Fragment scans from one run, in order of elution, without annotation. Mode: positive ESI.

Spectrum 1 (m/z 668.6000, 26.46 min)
650.925 | 999 / 650.192 | 944 / 624.163 | 585 / 494.334 | 526 / 394.901 | 466 / 633.490 | 438 / 651.564 | 360 / 597.131 | 354 / 424.166 | 331 / 625.266 | 321 / 608.273 | 309 / 608.838 | 306 / 401.255 | 305 / 632.132 | 281 / 593.387 | 279 / 586.123 | 254 / 540.411 | 246 / 610.356 | 245 / 591.388 | 245 / 462.543 | 239 / 573.312 | 232 / 611.220 | 232

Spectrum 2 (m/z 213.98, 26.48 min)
196.003 | 999 / 172.943 | 922 / 157.974 | 492 / 186.072 | 350 / 172.055 | 342 / 167.994 | 333 / 195.140 | 283 / 185.119 | 258 / 196.925 | 219 / 152.996 | 160 / 170.979 | 157 / 167.116 | 148 / 154.099 | 125 / 113.915 | 122 / 198.219 | 104 / 199.154 | 93 / 155.024 | 89 / 177.176 | 83 / 187.037 | 73 / 130.942 | 71 / 143.056 | 69 / 182.191 | 67

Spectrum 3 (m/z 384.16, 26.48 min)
366.118 | 999 / 340.148 | 388 / 366.834 | 191 / 338.100 | 146 / 339.307 | 120 / 356.254 | 118 / 348.377 | 87 / 324.071 | 84 / 325.129 | 81 / 375.321 | 79 / 357.272 | 77 / 322.343 | 75 / 316.348 | 72 / 326.058 | 65 / 281.276 | 62 / 272.152 | 60 / 342.132 | 59 / 341.063 | 57 / 346.187 | 53 / 204.239 | 52 / 354.090 | 52 / 337.254 | 50

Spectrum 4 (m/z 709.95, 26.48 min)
691.167 | 999 / 692.264 | 637 / 651.285 | 477 / 548.291 | 424 / 625.999 | 416 / 681.412 | 320 / 663.231 | 310 / 477.073 | 301 / 653.943 | 299 / 663.908 | 295 / 650.468 | 267 / 476.330 | 253 / 503.331 | 251 / 674.340 | 249 / 666.262 | 244 / 411.058 | 240 / 343.241 | 236 / 509.158 | 226 / 570.788 | 221 / 583.945 | 220 / 627.466 | 219 / 320.278 | 217

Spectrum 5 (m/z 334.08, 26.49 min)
316.124 | 999 / 315.276 | 357 / 288.121 | 275 / 306.119 | 208 / 290.118 | 206 / 274.314 | 204 / 292.133 | 135 / 275.131 | 134 / 317.056 | 129 / 272.147 | 128 / 290.917 | 125 / 246.099 | 118 / 298.072 | 118 / 273.134 | 97 / 188.072 | 96 / 276.204 | 93 / 287.239 | 91 / 261.092 | 70 / 289.153 | 70 / 247.081 | 69 / 304.295 | 69 / 305.203 | 64

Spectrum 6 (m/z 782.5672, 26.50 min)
764.573 | 999 / 763.983 | 596 / 746.244 | 486 / 580.252 | 318 / 415.260 | 236 / 472.912 | 223 / 407.461 | 221 / 752.529 | 219 / 751.732 | 216 / 736.037 | 206 / 439.041 | 199 / 656.066 | 196 / 338.073 | 191 / 445.960 | 168 / 506.071 | 164 / 738.747 | 154 / 292.029 | 149 / 753.801 | 144 / 396.980 | 143 / 429.417 | 139 / 747.950 | 136 / 712.196 | 123

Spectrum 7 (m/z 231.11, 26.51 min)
213.033 | 999 / 214.091 | 670 / 203.086 | 655 / 216.142 | 395 / 189.029 | 323 / 189.941 | 313 / 195.023 | 167 / 175.013 | 156 / 170.975 | 140 / 174.149 | 129 / 185.971 | 120 / 191.087 | 117 / 201.038 | 114 / 185.144 | 106 / 187.781 | 104 / 186.987 | 102 / 149.055 | 73 / 172.156 | 72 / 173.183 | 64 / 202.077 | 64 / 126.949 | 63 / 147.036 | 59

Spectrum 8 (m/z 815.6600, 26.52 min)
796.883 | 999 / 699.413 | 618 / 486.166 | 560 / 630.131 | 542 / 470.157 | 528 / 532.096 | 423 / 575.424 | 384 / 520.642 | 369 / 773.480 | 359 / 778.630 | 342 / 695.467 | 318 / 358.154 | 308 / 736.148 | 298 / 395.100 | 294 / 281.090 | 292 / 738.746 | 291 / 454.677 | 287 / 503.101 | 283 / 421.200 | 281 / 747.534 | 266 / 443.001 | 263 / 408.988 | 237

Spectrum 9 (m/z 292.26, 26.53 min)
219.082 | 999 / 274.172 | 302 / 275.117 | 175 / 246.027 | 99 / 248.154 | 73 / 247.092 | 59 / 232.074 | 55 / 264.182 | 51 / 249.019 | 46 / 230.199 | 42 / 265.045 | 36 / 250.161 | 35 / 232.993 | 30 / 178.152 | 26 / 276.072 | 25 / 256.059 | 25 / 218.049 | 24 / 251.146 | 24 / 179.110 | 23 / 277.089 | 22 / 220.179 | 21 / 162.085 | 21

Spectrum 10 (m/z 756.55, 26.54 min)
738.017 | 999 / 566.168 | 558 / 720.109 | 538 / 668.207 | 477 / 738.524 | 434 / 688.839 | 409 / 426.340 | 405 / 682.229 | 402 / 712.427 | 373 / 690.636 | 365 / 382.277 | 353 / 713.310 | 329 / 356.309 | 303 / 496.324 | 295 / 463.059 | 267 / 459.083 | 263 / 720.920 | 254 / 415.174 | 233 / 529.384 | 229 / 638.239 | 226 / 515.341 | 225 / 698.422 | 217

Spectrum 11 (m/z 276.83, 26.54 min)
259.128 | 999 / 258.152 | 823 / 231.110 | 231 / 248.120 | 230 / 217.168 | 222 / 232.047 | 212 / 233.062 | 208 / 235.130 | 191 / 249.207 | 184 / 234.041 | 169 / 218.087 | 166 / 230.236 | 144 / 216.045 | 125 / 241.026 | 121 / 260.180 | 112 / 204.164 | 108 / 245.190 | 107 / 247.202 | 101 / 190.208 | 99 / 244.138 | 96 / 219.019 | 91 / 191.119 | 78

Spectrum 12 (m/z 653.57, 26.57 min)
634.996 | 999 / 635.820 | 366 / 595.315 | 271 / 609.267 | 245 / 636.415 | 225 / 608.057 | 201 / 591.686 | 194 / 593.261 | 193 / 610.330 | 174 / 607.184 | 166 / 558.213 | 164 / 566.952 | 154 / 444.218 | 150 / 516.992 | 118 / 594.180 | 109 / 346.913 | 106 / 373.180 | 102 / 611.333 | 95 / 431.455 | 94 / 552.948 | 93 / 625.208 | 93 / 473.476 | 92

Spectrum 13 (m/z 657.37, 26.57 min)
639.259 | 999 / 640.073 | 383 / 613.408 | 288 / 624.772 | 253 / 597.532 | 196 / 326.176 | 183 / 346.404 | 162 / 614.140 | 151 / 288.960 | 148 / 531.183 | 147 / 629.144 | 147 / 518.321 | 147 / 583.237 | 138 / 534.411 | 136 / 615.483 | 128 / 614.903 | 128 / 288.234 | 127 / 398.155 | 109 / 568.065 | 107 / 498.325 | 105 / 437.668 | 104 / 627.237 | 100

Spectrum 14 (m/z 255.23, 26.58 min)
237.126 | 999 / 219.129 | 182 / 227.071 | 165 / 238.037 | 161 / 212.977 | 158 / 195.009 | 137 / 209.073 | 104 / 240.035 | 99 / 196.031 | 97 / 210.184 | 75 / 228.097 | 72 / 214.102 | 66 / 181.038 | 66 / 185.078 | 66 / 239.063 | 64 / 166.958 | 62 / 211.884 | 61 / 170.994 | 57 / 241.100 | 55 / 199.100 | 54 / 197.094 | 48 / 223.037 | 42

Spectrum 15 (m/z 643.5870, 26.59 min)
625.228 | 999 / 599.173 | 500 / 626.211 | 500 / 600.674 | 279 / 584.002 | 241 / 616.379 | 214 / 355.134 | 209 / 607.258 | 198 / 608.262 | 195 / 597.354 | 146 / 539.271 | 137 / 401.706 | 120 / 586.186 | 118 / 545.210 | 117 / 562.353 | 116 / 627.242 | 110 / 600.073 | 110 / 448.374 | 106 / 331.070 | 104 / 364.674 | 102 / 430.247 | 100 / 546.238 | 98

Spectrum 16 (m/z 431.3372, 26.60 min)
413.216 | 999 / 414.105 | 126 / 387.274 | 113 / 388.199 | 69 / 362.657 | 67 / 395.236 | 63 / 399.067 | 61 / 371.240 | 58 / 315.241 | 49 / 385.200 | 47 / 404.302 | 45 / 344.976 | 41 / 389.299 | 37 / 403.159 | 34 / 386.196 | 32 / 285.253 | 31 / 344.113 | 31 / 349.182 | 30 / 286.160 | 30 / 367.278 | 28 / 363.302 | 28 / 421.963 | 27

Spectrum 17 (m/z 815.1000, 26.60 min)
778.674 | 999 / 797.251 | 567 / 445.029 | 554 / 698.949 | 408 / 796.008 | 392 / 463.059 | 385 / 653.429 | 365 / 771.069 | 342 / 796.563 | 337 / 374.987 | 337 / 567.483 | 311 / 770.300 | 310 / 756.627 | 292 / 582.865 | 271 / 768.407 | 257 / 473.319 | 250 / 561.581 | 232 / 478.158 | 229 / 569.314 | 224 / 733.720 | 216 / 410.157 | 210 / 729.435 | 208

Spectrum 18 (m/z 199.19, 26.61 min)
180.976 | 999 / 157.135 | 345 / 96.985 | 344 / 138.975 | 278 / 171.027 | 242 / 182.186 | 239 / 111.065 | 228 / 172.114 | 187 / 84.008 | 169 / 122.136 | 154 / 114.974 | 146 / 153.009 | 133 / 98.077 | 121 / 184.009 | 117 / 112.055 | 115 / 141.020 | 112 / 184.860 | 109 / 68.955 | 105 / 107.854 | 103 / 101.118 | 90 / 124.918 | 85 / 139.992 | 83

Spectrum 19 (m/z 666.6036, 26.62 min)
648.281 | 999 / 598.623 | 305 / 622.190 | 258 / 649.686 | 232 / 649.139 | 228 / 555.377 | 212 / 622.934 | 180 / 418.242 | 178 / 602.583 | 170 / 647.530 | 170 / 587.162 | 164 / 629.981 | 156 / 620.528 | 147 / 628.245 | 141 / 607.107 | 138 / 249.077 | 129 / 317.183 | 129 / 290.133 | 129 / 561.392 | 128 / 586.234 | 126 / 431.018 | 125 / 549.159 | 116

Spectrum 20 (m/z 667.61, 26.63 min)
667.605 | 999 / 649.201 | 916 / 649.922 | 482 / 623.767 | 336 / 345.665 | 305 / 622.936 | 284 / 397.324 | 274 / 603.508 | 250 / 421.042 | 237 / 650.563 | 237 / 552.119 | 206 / 501.295 | 181 / 613.462 | 181 / 549.208 | 181 / 474.082 | 156 / 625.277 | 154 / 608.065 | 149 / 323.164 | 148 / 477.257 | 147 / 547.487 | 144 / 493.375 | 141 / 447.297 | 141

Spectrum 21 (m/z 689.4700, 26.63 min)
671.232 | 999 / 672.776 | 385 / 376.817 | 340 / 629.088 | 340 / 416.706 | 261 / 519.078 | 231 / 326.799 | 227 / 584.339 | 217 / 625.523 | 191 / 680.298 | 189 / 357.752 | 184 / 466.453 | 179 / 668.244 | 175 / 342.157 | 175 / 609.092 | 168 / 645.281 | 165 / 661.583 | 164 / 573.152 | 158 / 428.200 | 158 / 522.588 | 154 / 453.403 | 153 / 441.377 | 147

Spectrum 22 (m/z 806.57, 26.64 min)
788.237 | 999 / 482.152 | 178 / 575.206 | 176 / 561.113 | 174 / 577.263 | 167 / 770.243 | 164 / 762.320 | 162 / 502.901 | 162 / 724.596 | 150 / 744.257 | 144 / 771.065 | 143 / 778.092 | 141 / 473.257 | 140 / 494.315 | 137 / 755.327 | 133 / 556.267 | 131 / 403.184 | 127 / 698.466 | 125 / 462.344 | 125 / 444.921 | 124 / 699.262 | 115 / 362.034 | 113

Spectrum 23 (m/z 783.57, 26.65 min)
765.222 | 999 / 747.153 | 390 / 739.528 | 207 / 709.256 | 197 / 711.693 | 186 / 702.075 | 180 / 723.286 | 176 / 515.399 | 166 / 503.079 | 159 / 675.467 | 130 / 651.331 | 126 / 494.249 | 107 / 560.798 | 106 / 497.389 | 105 / 755.174 | 103 / 646.883 | 102 / 475.297 | 101 / 564.416 | 101 / 509.238 | 98 / 766.301 | 97 / 551.499 | 95 / 395.416 | 91

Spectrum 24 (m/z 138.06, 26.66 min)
95.946 | 999 / 121.099 | 535 / 109.983 | 497 / 119.980 | 202 / 123.148 | 183 / 111.070 | 82 / 108.957 | 61 / 79.053 | 47 / 95.026 | 44 / 83.054 | 31

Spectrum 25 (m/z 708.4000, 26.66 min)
690.055 | 999 / 662.046 | 619 / 625.896 | 497 / 691.170 | 424 / 403.778 | 336 / 588.060 | 316 / 646.334 | 285 / 563.120 | 283 / 290.315 | 281 / 648.948 | 262 / 549.257 | 259 / 321.161 | 244 / 518.285 | 239 / 671.961 | 236 / 439.231 | 231 / 487.541 | 231 / 665.223 | 229 / 680.239 | 224 / 664.264 | 224 / 403.031 | 217 / 645.403 | 211 / 254.226 | 202

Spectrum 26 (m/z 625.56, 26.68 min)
373.162 | 999 / 607.261 | 819 / 608.132 | 295 / 369.310 | 236 / 551.783 | 218 / 391.022 | 204 / 569.172 | 192 / 565.312 | 145 / 545.206 | 142 / 551.237 | 132 / 579.240 | 129 / 497.408 | 129 / 589.275 | 121 / 556.808 | 120 / 414.168 | 119 / 528.291 | 111 / 446.295 | 107 / 265.117 | 95 / 389.126 | 94 / 255.267 | 92 / 609.377 | 92 / 582.419 | 91

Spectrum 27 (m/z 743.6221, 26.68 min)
726.324 | 999 / 727.303 | 680 / 603.674 | 246 / 676.887 | 197 / 608.667 | 153 / 666.371 | 153 / 700.935 | 129 / 420.141 | 122 / 572.615 | 119 / 220.906 | 110 / 337.198 | 109 / 681.994 | 107 / 318.359 | 103 / 662.240 | 103 / 687.225 | 90 / 704.438 | 87 / 466.199 | 86 / 698.144 | 80 / 394.286 | 79 / 486.274 | 78 / 419.188 | 78 / 459.083 | 77

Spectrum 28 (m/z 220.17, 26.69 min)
202.093 | 999 / 203.030 | 602 / 204.183 | 536 / 178.000 | 535 / 192.141 | 370 / 164.105 | 177 / 176.151 | 157 / 177.035 | 151 / 178.989 | 124 / 162.079 | 102 / 205.192 | 97 / 160.903 | 92 / 160.136 | 88 / 191.154 | 80 / 174.035 | 77 / 175.104 | 75 / 190.220 | 63 / 149.983 | 62 / 188.136 | 61 / 121.942 | 60 / 136.063 | 58 / 165.102 | 47

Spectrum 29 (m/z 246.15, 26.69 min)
228.066 | 999 / 214.983 | 462 / 217.990 | 323 / 229.121 | 308 / 204.155 | 273 / 202.067 | 256 / 190.046 | 175 / 187.082 | 174 / 203.023 | 171 / 216.137 | 160 / 200.112 | 152 / 205.068 | 135 / 188.120 | 107 / 214.000 | 103 / 218.919 | 102 / 210.017 | 98 / 172.067 | 92 / 231.133 | 74 / 201.011 | 67 / 189.048 | 61 / 138.153 | 60 / 162.087 | 59

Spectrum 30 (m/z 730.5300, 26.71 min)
712.569 | 999 / 683.890 | 667 / 684.421 | 485 / 711.886 | 429 / 527.101 | 259 / 356.307 | 256 / 632.435 | 243 / 589.746 | 237 / 392.325 | 233 / 694.217 | 215 / 348.225 | 215 / 548.279 | 210 / 263.109 | 203 / 670.474 | 192 / 713.312 | 189 / 398.222 | 186 / 667.176 | 185 / 300.336 | 179 / 310.180 | 177 / 722.240 | 175 / 658.064 | 173 / 687.351 | 162

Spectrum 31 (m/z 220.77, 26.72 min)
203.055 | 999 / 202.102 | 828 / 204.106 | 528 / 178.003 | 427 / 178.971 | 253 / 177.115 | 242 / 192.041 | 200 / 175.963 | 184 / 205.086 | 174 / 193.182 | 162 / 175.071 | 159 / 161.031 | 149 / 161.987 | 139 / 189.947 | 118 / 163.200 | 106 / 150.118 | 96 / 191.054 | 90 / 180.037 | 89 / 136.030 | 85 / 164.040 | 84 / 160.090 | 78 / 173.897 | 75

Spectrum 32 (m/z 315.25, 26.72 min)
241.002 | 999 / 185.085 | 210 / 258.951 | 144 / 297.104 | 84 / 298.147 | 28 / 271.115 | 22 / 287.105 | 17 / 269.137 | 13 / 255.124 | 12 / 256.165 | 11 / 273.009 | 11 / 279.181 | 11 / 270.130 | 10

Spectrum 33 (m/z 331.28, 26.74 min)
313.215 | 999 / 314.092 | 52 / 287.095 | 26 / 303.221 | 20 / 288.053 | 15 / 295.172 | 14 / 259.118 | 13 / 273.058 | 13 / 269.279 | 12 / 272.005 | 12 / 289.000 | 12 / 271.099 | 12 / 285.275 | 11

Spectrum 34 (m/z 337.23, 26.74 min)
319.110 | 999 / 320.229 | 239 / 293.125 | 156 / 309.119 | 153 / 295.206 | 152 / 290.886 | 129 / 292.181 | 123 / 294.133 | 117 / 277.050 | 104 / 278.079 | 94 / 301.285 | 90 / 279.037 | 82 / 305.100 | 82 / 318.331 | 72 / 251.206 | 69 / 253.025 | 67 / 275.132 | 62 / 273.284 | 62 / 281.078 | 61 / 310.311 | 41 / 295.861 | 41 / 263.057 | 39

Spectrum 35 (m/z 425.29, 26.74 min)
407.086 | 999 / 408.198 | 488 / 381.238 | 306 / 397.077 | 164 / 365.003 | 164 / 379.158 | 151 / 382.138 | 133 / 366.988 | 132 / 364.146 | 130 / 406.281 | 124 / 357.198 | 93 / 380.236 | 87 / 366.215 | 86 / 369.071 | 86 / 389.174 | 81 / 299.227 | 81 / 394.986 | 75 / 315.107 | 61 / 352.013 | 59 / 325.864 | 56 / 363.216 | 55 / 362.039 | 53

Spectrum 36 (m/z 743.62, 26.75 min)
725.173 | 999 / 699.626 | 387 / 726.389 | 252 / 700.352 | 248 / 682.307 | 230 / 683.206 | 191 / 685.392 | 163 / 707.070 | 156 / 725.701 | 151 / 343.039 | 151 / 597.426 | 140 / 539.758 | 124 / 479.165 | 108 / 690.509 | 107 / 701.291 | 105 / 363.071 | 103 / 533.195 | 103 / 643.074 | 101 / 662.484 | 99 / 472.403 | 94 / 461.162 | 93 / 544.176 | 90

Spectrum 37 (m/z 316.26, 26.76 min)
242.095 | 999 / 241.099 | 269 / 260.050 | 129 / 186.015 | 113 / 185.060 | 98 / 298.112 | 69 / 259.002 | 34 / 299.167 | 20 / 288.224 | 20 / 256.138 | 12 / 271.121 | 12

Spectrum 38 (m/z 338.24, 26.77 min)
320.158 | 999 / 321.145 | 197 / 294.238 | 185 / 292.063 | 148 / 319.256 | 135 / 310.092 | 126 / 278.077 | 113 / 302.237 | 105 / 279.118 | 85 / 293.308 | 71 / 280.255 | 61 / 295.176 | 58 / 266.166 | 58 / 267.152 | 51 / 281.085 | 50 / 256.249 | 48 / 239.922 | 47 / 296.288 | 44 / 297.073 | 43 / 265.183 | 42 / 309.183 | 41 / 274.724 | 39

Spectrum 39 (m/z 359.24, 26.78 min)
341.170 | 999 / 342.150 | 462 / 315.124 | 366 / 301.191 | 268 / 331.284 | 206 / 313.116 | 192 / 323.226 | 153 / 314.100 | 149 / 316.252 | 132 / 285.224 | 132 / 299.173 | 107 / 332.175 | 106 / 317.057 | 105 / 300.266 | 102 / 273.226 | 93 / 286.109 | 90 / 343.097 | 83 / 185.134 | 80 / 175.065 | 74 / 287.108 | 73 / 298.266 | 73 / 231.198 | 67

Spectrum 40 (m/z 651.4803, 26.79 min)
337.242 | 999 / 633.343 | 686 / 607.510 | 162 / 593.344 | 107 / 604.903 | 86 / 615.111 | 84 / 583.308 | 78 / 603.298 | 74 / 347.157 | 73 / 624.442 | 72 / 621.155 | 69 / 615.987 | 69 / 579.399 | 68 / 549.132 | 66 / 413.087 | 63 / 479.200 | 62 / 507.377 | 60 / 506.022 | 55 / 596.103 | 54 / 623.512 | 51 / 591.277 | 48 / 301.233 | 46

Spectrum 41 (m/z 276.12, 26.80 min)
258.046 | 999 / 230.101 | 388 / 232.161 | 246 / 248.128 | 236 / 259.069 | 198 / 234.176 | 171 / 216.060 | 146 / 233.201 | 143 / 218.061 | 117 / 220.104 | 115 / 230.980 | 106 / 217.074 | 105 / 257.143 | 99 / 244.201 | 90 / 202.212 | 88 / 240.098 | 85 / 247.095 | 85 / 188.097 | 85 / 206.225 | 81 / 204.180 | 66 / 219.049 | 56 / 246.080 | 52

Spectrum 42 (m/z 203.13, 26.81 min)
185.039 | 999 / 174.984 | 255 / 188.130 | 116 / 186.010 | 95 / 159.973 | 65 / 160.929 | 65 / 162.213 | 53 / 187.168 | 49 / 157.082 | 48 / 147.151 | 40 / 158.985 | 29 / 167.018 | 22 / 163.136 | 20 / 176.174 | 19 / 108.979 | 19 / 134.166 | 16 / 172.940 | 16 / 118.977 | 16 / 145.004 | 16 / 143.150 | 15 / 172.221 | 15 / 182.113 | 11

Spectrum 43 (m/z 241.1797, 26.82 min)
185.060 | 999 / 223.002 | 124 / 213.036 | 67 / 199.139 | 49 / 224.017 | 40 / 167.092 | 33 / 195.095 | 32 / 202.861 | 32 / 199.991 | 22 / 196.140 | 20 / 149.063 | 19 / 226.159 | 15 / 197.126 | 13 / 209.075 | 12 / 138.998 | 11

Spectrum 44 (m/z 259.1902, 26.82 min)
242.059 | 999 / 241.010 | 75 / 218.075 | 53 / 214.068 | 50 / 200.996 | 44 / 215.135 | 43 / 243.129 | 42 / 232.179 | 40 / 217.054 | 37 / 216.113 | 35 / 231.113 | 33 / 230.062 | 26 / 200.013 | 26 / 219.070 | 24 / 174.922 | 24 / 202.130 | 21 / 162.127 | 20 / 174.226 | 20 / 202.904 | 19 / 229.110 | 19 / 245.221 | 19 / 204.080 | 18

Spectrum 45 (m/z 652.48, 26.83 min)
337.207 | 999 / 338.126 | 597 / 634.325 | 548 / 635.062 | 367 / 520.117 | 338 / 608.180 | 274 / 637.539 | 206 / 625.255 | 173 / 570.566 | 173 / 616.200 | 163 / 551.157 | 163 / 493.284 | 161 / 501.901 | 135 / 633.803 | 133 / 477.062 | 132 / 613.894 | 122 / 606.059 | 118 / 451.786 | 118 / 584.027 | 116 / 560.287 | 111 / 370.135 | 104 / 632.506 | 103

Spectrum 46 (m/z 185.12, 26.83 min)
139.070 | 999 / 120.981 | 546 / 148.990 | 293 / 167.030 | 257 / 157.088 | 133 / 80.923 | 60 / 107.016 | 43 / 130.957 | 42 / 111.039 | 33 / 143.896 | 32 / 96.950 | 31 / 95.034 | 27 / 119.151 | 26 / 125.089 | 21 / 168.099 | 21 / 143.038 | 19 / 93.074 | 19 / 140.842 | 17 / 153.122 | 15 / 82.917 | 13 / 84.936 | 11

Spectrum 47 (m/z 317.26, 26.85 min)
243.053 | 999 / 242.058 | 490 / 299.050 | 462 / 241.073 | 238 / 187.005 | 134 / 260.969 | 125 / 300.088 | 118 / 273.109 | 99 / 186.022 | 97 / 185.091 | 80 / 271.082 | 75 / 289.231 | 62 / 260.030 | 56 / 257.078 | 56 / 257.966 | 49 / 275.152 | 47 / 245.137 | 43 / 245.985 | 43 / 274.033 | 43 / 302.021 | 35 / 281.036 | 30 / 272.281 | 27

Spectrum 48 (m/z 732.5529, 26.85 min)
714.465 | 999 / 685.838 | 640 / 670.723 | 447 / 688.175 | 424 / 630.290 | 413 / 398.136 | 382 / 715.145 | 296 / 443.100 | 236 / 355.341 | 235 / 569.312 | 232 / 604.154 | 219 / 410.090 | 212 / 345.076 | 189 / 377.838 | 181 / 463.063 | 173 / 652.472 | 172 / 329.103 | 169 / 461.055 | 167 / 545.117 | 165 / 624.784 | 163 / 686.447 | 161 / 474.803 | 155

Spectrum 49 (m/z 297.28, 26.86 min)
265.203 | 999 / 279.082 | 676 / 280.079 | 354 / 247.180 | 326 / 255.184 | 173 / 269.066 | 166 / 254.175 | 140 / 253.131 | 137 / 270.003 | 127 / 252.148 | 119 / 282.234 | 115 / 251.079 | 113 / 236.990 | 98 / 238.192 | 90 / 256.185 | 89 / 261.166 | 79 / 281.127 | 78 / 235.071 | 74 / 215.121 | 67 / 241.085 | 59 / 233.239 | 58 / 239.197 | 52

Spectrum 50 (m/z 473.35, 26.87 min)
413.290 | 999 / 431.192 | 969 / 455.182 | 287 / 456.153 | 121 / 429.303 | 107 / 355.213 | 85 / 414.300 | 77 / 427.130 | 67 / 373.152 | 60 / 430.006 | 59 / 454.354 | 52 / 411.288 | 49 / 415.099 | 43 / 357.336 | 42 / 436.753 | 41 / 419.100 | 37 / 444.280 | 34 / 404.923 | 32 / 369.195 | 31 / 409.207 | 30 / 437.332 | 29 / 389.025 | 29

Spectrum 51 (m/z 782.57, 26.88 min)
738.278 | 999 / 735.871 | 849 / 763.834 | 820 / 764.664 | 555 / 746.112 | 519 / 629.195 | 431 / 703.294 | 420 / 311.242 | 403 / 723.496 | 325 / 503.862 | 322 / 430.030 | 319 / 736.527 | 252 / 435.346 | 245 / 668.464 | 239 / 372.095 | 222 / 302.324 | 214 / 695.581 | 210 / 369.998 | 209 / 754.414 | 202 / 551.091 | 194 / 362.952 | 189 / 259.291 | 182

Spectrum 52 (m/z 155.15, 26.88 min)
113.849 | 999 / 137.041 | 396 / 112.945 | 209 / 109.040 | 139 / 137.961 | 132 / 109.962 | 92 / 126.952 | 78 / 95.058 | 65 / 111.936 | 57

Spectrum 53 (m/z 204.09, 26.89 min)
204.089 | 999 / 186.001 | 823 / 125.919 | 452 / 167.978 | 229 / 176.052 | 145 / 162.001 | 116 / 189.094 | 80 / 186.985 | 57 / 147.933 | 49 / 138.093 | 48 / 161.132 | 43 / 163.114 | 41 / 143.937 | 25 / 175.127 | 24 / 122.159 | 20 / 119.970 | 19 / 84.022 | 19 / 122.916 | 19 / 95.938 | 19 / 145.007 | 18 / 130.059 | 18 / 159.967 | 16

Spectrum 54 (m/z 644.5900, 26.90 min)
626.453 | 999 / 627.220 | 751 / 625.826 | 380 / 600.256 | 360 / 616.305 | 260 / 617.279 | 243 / 614.513 | 218 / 409.190 | 217 / 313.250 | 216 / 428.107 | 198 / 395.357 | 196 / 607.345 | 194 / 622.124 | 193 / 529.029 | 179 / 413.131 | 172 / 582.190 | 169 / 573.056 | 168 / 357.109 | 166 / 606.039 | 165 / 278.177 | 153 / 571.316 | 151 / 495.229 | 146

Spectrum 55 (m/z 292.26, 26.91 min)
219.147 | 999 / 274.118 | 339 / 275.093 | 182 / 248.135 | 96 / 246.151 | 75 / 264.137 | 67 / 233.126 | 66 / 255.995 | 54 / 265.092 | 47 / 247.049 | 45 / 234.117 | 42 / 218.053 | 42 / 232.093 | 36 / 276.077 | 36 / 191.998 | 33 / 278.114 | 32 / 257.233 | 30 / 250.198 | 29 / 231.142 | 27 / 248.991 | 27 / 190.139 | 25 / 166.037 | 24

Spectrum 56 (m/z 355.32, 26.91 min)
314.238 | 999 / 313.196 | 728 / 337.145 | 329 / 332.043 | 280 / 338.143 | 198 / 296.132 | 151 / 331.143 | 147 / 295.137 | 105 / 311.070 | 97 / 142.948 | 93 / 328.158 | 79 / 327.157 | 77 / 319.130 | 72 / 309.221 | 63 / 312.212 | 60 / 310.202 | 53 / 269.173 | 39 / 265.107 | 32 / 271.179 | 32 / 284.152 | 31 / 323.206 | 30 / 294.200 | 30

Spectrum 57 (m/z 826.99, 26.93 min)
808.276 | 999 / 809.111 | 388 / 783.347 | 375 / 450.091 | 320 / 769.537 | 291 / 790.331 | 278 / 637.392 | 208 / 799.384 | 200 / 681.737 | 182 / 797.414 | 177 / 502.258 | 164 / 539.205 | 154 / 780.873 | 151 / 728.578 | 139 / 697.368 | 135 / 736.580 | 132 / 550.305 | 130 / 478.149 | 128 / 481.312 | 125 / 665.429 | 114 / 449.318 | 112 / 734.391 | 108

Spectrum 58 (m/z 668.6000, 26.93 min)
650.056 | 999 / 651.394 | 642 / 625.289 | 559 / 624.170 | 522 / 581.521 | 439 / 622.176 | 368 / 422.424 | 281 / 347.034 | 257 / 650.764 | 247 / 632.475 | 236 / 379.181 | 223 / 636.255 | 216 / 607.168 | 209 / 363.069 | 208 / 586.480 | 199 / 365.279 | 191 / 641.542 | 160 / 507.569 | 158 / 337.404 | 158 / 415.158 | 155 / 610.123 | 155 / 597.640 | 140

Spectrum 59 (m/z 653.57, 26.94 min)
635.083 | 999 / 609.350 | 962 / 635.855 | 591 / 585.238 | 589 / 325.369 | 513 / 383.435 | 482 / 388.922 | 457 / 219.266 | 449 / 493.990 | 411 / 401.269 | 410 / 338.342 | 378 / 491.114 | 377 / 450.677 | 350 / 425.338 | 327 / 525.206 | 323 / 490.537 | 313 / 535.040 | 278 / 331.118 | 270 / 572.063 | 243 / 572.867 | 242 / 507.143 | 242 / 607.094 | 235

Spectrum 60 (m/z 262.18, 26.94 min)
244.109 | 999 / 220.164 | 181 / 245.023 | 178 / 234.069 | 133 / 203.155 | 118 / 218.039 | 109 / 201.987 | 105 / 204.161 | 101 / 247.081 | 71 / 206.110 | 69 / 216.169 | 67 / 217.109 | 63 / 233.158 | 61 / 219.273 | 59 / 162.148 | 52 / 188.990 | 50 / 221.059 | 47 / 226.993 | 46 / 187.973 | 43 / 235.127 | 42 / 164.182 | 37 / 176.184 | 37

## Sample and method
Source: Spheciospongia vesparium
Mass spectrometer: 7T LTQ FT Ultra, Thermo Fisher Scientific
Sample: setting: near-shore hard bottom reef; method: reverse phase LC, positive ESI, FT-ICR; material: seawater dissolved organic matter extract; treatment: inhalant reef water
Project: MetaboLights MTBLS281 - GNPS Sponge exhalent seawater contains a unique chemical profile of dissolved organic matter
